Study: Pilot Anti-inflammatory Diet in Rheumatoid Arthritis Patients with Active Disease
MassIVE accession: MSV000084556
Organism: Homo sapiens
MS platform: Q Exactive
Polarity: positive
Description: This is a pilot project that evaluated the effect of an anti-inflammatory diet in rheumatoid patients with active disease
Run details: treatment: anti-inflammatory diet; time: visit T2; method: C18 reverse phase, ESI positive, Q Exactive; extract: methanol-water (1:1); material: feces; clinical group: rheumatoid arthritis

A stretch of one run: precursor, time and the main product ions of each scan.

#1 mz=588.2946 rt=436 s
- large (above 50% of base peak): 301.155
- medium (10-50%): 273.123 288.147
- small (below 10%): 229.134 259.108 273.160 464.217 515.265 588.293

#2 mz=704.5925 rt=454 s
- large (above 50% of base peak): 126.067
- medium (10-50%): 59.050 91.920
- small (below 10%): 57.034 63.085 373.702 550.108

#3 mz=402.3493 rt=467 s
- large (above 50% of base peak): 137.060 177.091 402.349
- medium (10-50%): 136.052 138.068 150.068
- small (below 10%): 57.071 149.060 163.076 191.107

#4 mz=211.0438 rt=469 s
- large (above 50% of base peak): 152.007
- medium (10-50%): 151.011 168.077 169.081
- small (below 10%): 104.966 119.958 147.972 150.067 161.803 194.017

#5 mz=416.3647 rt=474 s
- large (above 50% of base peak): 151.075 416.365
- medium (10-50%): 150.068 191.107
- small (below 10%): 91.921 152.084 163.076 164.084 177.092

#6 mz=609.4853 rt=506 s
- large (above 50% of base peak): 316.237 609.486
- medium (10-50%): 91.922
- small (below 10%): 81.070 140.961 259.168 491.759 605.982

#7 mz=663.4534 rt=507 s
- large (above 50% of base peak): 439.203 495.266
- medium (10-50%): 57.071 327.078 383.141 551.329 607.393
- small (below 10%): 147.118 307.111 663.451

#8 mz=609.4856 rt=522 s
- large (above 50% of base peak): 316.237 609.486
- medium (10-50%): 259.167
- small (below 10%): 91.921 109.026 166.097

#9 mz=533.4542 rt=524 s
- large (above 50% of base peak): 533.455
- medium (10-50%): 91.918 91.924 264.269
- small (below 10%): 66.022 354.660 385.386

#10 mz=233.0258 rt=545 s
- large (above 50% of base peak): 104.009
- medium (10-50%): 87.978 147.014 150.066
- small (below 10%): 78.048 83.061 105.004 148.088 165.866 187.857

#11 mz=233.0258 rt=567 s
- large (above 50% of base peak): 87.978 104.009
- medium (10-50%): 83.061 147.014 150.066
- small (below 10%): 85.871 99.020 105.004

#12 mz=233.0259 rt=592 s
- large (above 50% of base peak): 87.978 104.009
- medium (10-50%): 147.014 150.066
- small (below 10%): 83.061 105.004 148.086 151.071 227.283

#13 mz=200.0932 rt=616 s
- large (above 50% of base peak): 118.040 159.067 160.075 200.092
- medium (10-50%): 66.034 132.056 133.064 136.051
- small (below 10%): 118.053 173.082
